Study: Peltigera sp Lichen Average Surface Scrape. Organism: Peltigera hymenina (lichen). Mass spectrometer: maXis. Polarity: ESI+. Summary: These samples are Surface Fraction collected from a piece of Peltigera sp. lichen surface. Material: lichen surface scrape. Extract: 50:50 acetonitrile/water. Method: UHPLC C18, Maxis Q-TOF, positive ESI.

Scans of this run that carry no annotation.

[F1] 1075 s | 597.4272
Less abundant (5 to 30%): 595.385 357.136 303.110 192.024 386.337 561.786 183.066 242.923 313.309 294.936 311.217 442.906 298.082 314.272 557.163 577.515 594.357 362.921 542.416 562.367 590.704. Abundant (over 30%): 597.432.

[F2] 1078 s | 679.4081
Less abundant (5 to 30%): 677.440 677.541 677.390 393.308 613.224 121.962 453.307 473.095 552.330 676.503 115.083 137.105 239.169 253.046 406.960 173.090 674.891 544.360 571.379 676.889 677.655. Abundant (over 30%): 679.414.

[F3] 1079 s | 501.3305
Abundant (over 30%): 158.962 499.359 226.949 167.061 320.869 336.343 279.199 317.200 307.234 438.944 433.017 260.089 323.026 462.101 437.245 441.300.

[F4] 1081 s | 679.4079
Low abundance (up to 5%): 677.527 233.177 423.466 404.919 620.433 634.693 283.161 565.165 226.942 638.112 597.443 157.121 192.102 447.281 289.218 486.043 545.155. Less abundant (5 to 30%): 677.447 677.402 677.439 664.458. Abundant (over 30%): 679.418.

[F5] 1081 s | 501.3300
Abundant (over 30%): 226.947 158.967 147.117 351.140 467.792 456.411 181.089 442.286 483.251 499.372 113.032 427.218 195.056 277.208 329.158 362.937 455.018 390.059 437.238 482.377 499.302 325.047.

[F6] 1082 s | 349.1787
Low abundance (up to 5%): 161.207 345.190 144.189 340.256 129.985 134.097 217.039 82.077 146.124 196.025 259.861 309.208 289.171 252.234 264.269 205.186 329.324 191.884 279.070 338.266 207.764. Abundant (over 30%): 349.184.

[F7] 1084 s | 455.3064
Abundant (over 30%): 453.308 157.097 371.254 404.719 240.140 453.211 203.119 440.275 373.182 163.146 414.293 441.985 275.926 301.287 315.148 328.840 299.273 453.360 422.782 235.792 320.851 451.302.

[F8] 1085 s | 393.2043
Low abundance (up to 5%): 208.122 139.094 195.109 223.145 226.955 253.194 317.193 332.931 377.334. Less abundant (5 to 30%): 231.173 125.136 149.028 211.145 307.705 227.147 271.196 390.688 390.956 121.029 390.299 198.135. Abundant (over 30%): 393.210.

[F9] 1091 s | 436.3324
Low abundance (up to 5%): 320.869 296.206 413.406 315.309 153.010 375.351 433.332 113.076 125.108 372.148 97.046 168.066 185.132 252.873 421.356 149.023 184.885 413.176 368.792 399.785. Less abundant (5 to 30%): 358.360. Abundant (over 30%): 436.338.

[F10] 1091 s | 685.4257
Less abundant (5 to 30%): 354.268 184.891 683.544 98.995 353.269 188.144 364.683 615.478 291.161 239.092 524.854 343.185 158.178 617.541 644.438 200.957 413.435 533.494 267.202 548.148 253.110. Abundant (over 30%): 685.435.

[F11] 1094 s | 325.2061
Less abundant (5 to 30%): 285.277 111.118 267.264 280.258 137.057 263.228. Abundant (over 30%): 325.211.

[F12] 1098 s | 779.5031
Less abundant (5 to 30%): 184.072 226.946 777.482 642.512 306.903 573.843 265.958 125.005 369.259 109.938 298.086 746.491 95.061 472.752 444.894 301.152 227.213 301.208 623.431 572.942 338.291. Abundant (over 30%): 779.510.
